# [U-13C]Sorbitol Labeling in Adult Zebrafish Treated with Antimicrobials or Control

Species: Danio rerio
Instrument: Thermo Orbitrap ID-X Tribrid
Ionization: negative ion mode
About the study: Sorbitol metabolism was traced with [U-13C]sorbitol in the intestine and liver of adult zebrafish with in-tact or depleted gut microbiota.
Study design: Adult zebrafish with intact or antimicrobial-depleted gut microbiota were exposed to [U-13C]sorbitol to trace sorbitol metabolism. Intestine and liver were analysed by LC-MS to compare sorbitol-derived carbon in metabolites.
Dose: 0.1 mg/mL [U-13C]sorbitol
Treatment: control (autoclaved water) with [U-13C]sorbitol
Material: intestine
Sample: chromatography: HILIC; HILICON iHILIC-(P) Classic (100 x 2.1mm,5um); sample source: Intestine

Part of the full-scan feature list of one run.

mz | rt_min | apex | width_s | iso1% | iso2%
133.015 | 12.03 | 1.1e6 | 2 | - | -
112.986 | 12.07 | 3.7e5 | 5 | - | -
115.004 | 12.07 | 3.1e5 | 2 | - | -
134.018 | 12.11 | 3.0e5 | 4 | 16 | -
115.004 | 12.12 | 4.9e5 | 6 | - | -
133.015 | 12.14 | 6.2e6 | 3 | 0 | 1
133.015 | 12.16 | 6.5e6 | 6 | 0 | -
134.018 | 12.16 | 3.2e5 | 8 | - | -
115.004 | 12.17 | 4.9e5 | 8 | 1 | -
119.035 | 12.21 | 3.7e5 | 2 | - | -
119.035 | 12.24 | 5.1e5 | 3 | - | -
112.986 | 12.26 | 3.9e5 | 6 | - | -
133.014 | 12.28 | 2.5e6 | 4 | - | -
362.052 | 12.29 | 1.7e5 | 8 | - | -
133.014 | 12.35 | 7.0e5 | 2 | - | -
119.035 | 12.35 | 6.7e5 | 5 | 3 | 1
115.004 | 12.38 | 4.8e5 | 7 | 1 | -
112.986 | 12.38 | 4.1e5 | 4 | - | -
119.035 | 12.49 | 7.4e5 | 9 | 0 | -
112.986 | 12.49 | 4.3e5 | 3 | - | -
112.986 | 12.52 | 4.5e5 | 3 | - | -
119.035 | 12.54 | 7.4e5 | 2 | - | -
112.986 | 12.55 | 4.4e5 | 8 | 1 | -
112.986 | 12.60 | 4.1e5 | 2 | - | -
141.017 | 12.61 | 1.7e6 | 39 | 4 | -
119.035 | 12.62 | 7.6e5 | 7 | 3 | -
259.023 | 12.65 | 4.1e5 | 10 | 4 | 1
119.035 | 12.72 | 7.7e5 | 2 | - | -
119.035 | 12.74 | 7.8e5 | 2 | - | -
141.017 | 12.76 | 1.6e6 | 2 | - | -
119.035 | 12.76 | 7.5e5 | 2 | - | -
112.986 | 12.76 | 4.5e5 | 13 | - | -
141.017 | 12.85 | 1.6e6 | 11 | - | -
174.957 | 12.88 | 2.7e5 | 4 | - | -
112.986 | 12.94 | 4.4e5 | 5 | - | -
119.035 | 12.96 | 7.4e5 | 3 | - | -
112.986 | 12.96 | 4.1e5 | 3 | - | -
174.957 | 12.99 | 3.5e5 | 21 | - | -
141.017 | 13.00 | 1.5e6 | 2 | - | -
112.986 | 13.11 | 4.2e5 | 2 | - | -
119.035 | 13.12 | 7.4e5 | 6 | - | -
119.035 | 13.15 | 7.2e5 | 2 | - | -
259.023 | 13.15 | 3.2e5 | 7 | 3 | 1
112.986 | 13.16 | 4.4e5 | 8 | 1 | -
156.991 | 13.22 | 2.7e6 | 4 | - | -
119.035 | 13.25 | 4.1e5 | 3 | - | -
112.986 | 13.25 | 3.3e5 | 4 | - | -
156.991 | 13.27 | 9.5e6 | 5 | - | -
156.991 | 13.37 | 1.8e7 | 2 | 5 | 9
156.991 | 13.39 | 1.9e7 | 7 | 0 | 8
254.969 | 13.39 | 6.3e5 | 11 | 2 | 5
352.947 | 13.39 | 5.2e5 | 9 | 4 | 11
174.957 | 13.40 | 4.7e6 | 2 | - | -
174.957 | 13.43 | 7.1e6 | 2 | - | -
156.948 | 13.44 | 7.7e5 | 4 | - | -
408.868 | 13.44 | 2.2e5 | 7 | 4 | -
212.913 | 13.45 | 2.0e6 | 11 | 0 | 3
310.891 | 13.45 | 1.1e6 | 10 | 1 | 7
272.935 | 13.45 | 2.1e5 | 8 | 1 | -
174.957 | 13.46 | 8.5e6 | 41 | - | -
119.035 | 13.46 | 6.6e5 | 7 | - | -
156.991 | 13.48 | 1.5e7 | 3 | - | -
96.960 | 13.48 | 2.1e5 | 2 | - | -
196.939 | 13.51 | 3.7e5 | 2 | - | -
141.017 | 13.53 | 5.1e6 | 3 | - | -
96.960 | 13.55 | 5.2e5 | 8 | - | -
141.017 | 13.58 | 9.7e6 | 2 | - | -
156.947 | 13.59 | 7.2e5 | 1 | - | -
294.917 | 13.59 | 4.2e5 | 9 | - | -
156.991 | 13.60 | 5.5e6 | 5 | - | -
119.035 | 13.66 | 4.5e5 | 4 | 2 | -
196.939 | 13.67 | 1.4e6 | 8 | 0 | -
141.017 | 13.67 | 1.6e7 | 7 | 0 | 1
142.021 | 13.67 | 7.1e5 | 8 | 13 | 1
223.021 | 13.69 | 8.3e5 | 12 | 2 | 1
278.943 | 13.69 | 5.6e5 | 12 | 2 | 1
256.961 | 13.69 | 2.3e5 | 17 | - | -
305.024 | 13.69 | 1.9e5 | 8 | 5 | -
141.017 | 13.70 | 1.4e7 | 3 | 5 | 1
119.035 | 13.70 | 3.2e5 | 3 | - | -
99.007 | 13.74 | 1.8e5 | 16 | 1 | -
112.986 | 13.82 | 1.8e5 | 8 | - | -
141.017 | 13.92 | 3.4e6 | 2 | - | -
112.986 | 13.92 | 2.7e5 | 2 | - | -
112.986 | 13.95 | 2.9e5 | 2 | - | -
119.035 | 14.03 | 4.1e5 | 3 | - | -
156.946 | 14.06 | 5.9e5 | 4 | - | -
112.986 | 14.06 | 3.2e5 | 4 | - | -
141.017 | 14.09 | 1.4e6 | 3 | - | -
112.986 | 14.10 | 3.5e5 | 4 | - | -
350.922 | 14.11 | 2.2e5 | 36 | 1 | -
174.957 | 14.12 | 5.3e6 | 4 | - | -
119.035 | 14.14 | 4.6e5 | 5 | - | -
112.986 | 14.14 | 3.7e5 | 3 | - | -
141.017 | 14.15 | 1.2e6 | 4 | - | -
112.986 | 14.16 | 3.4e5 | 2 | - | -
119.035 | 14.22 | 5.1e5 | 6 | 1 | -
112.986 | 14.24 | 3.6e5 | 3 | - | -
112.986 | 14.29 | 3.7e5 | 4 | - | -
112.986 | 14.34 | 3.6e5 | 6 | - | -
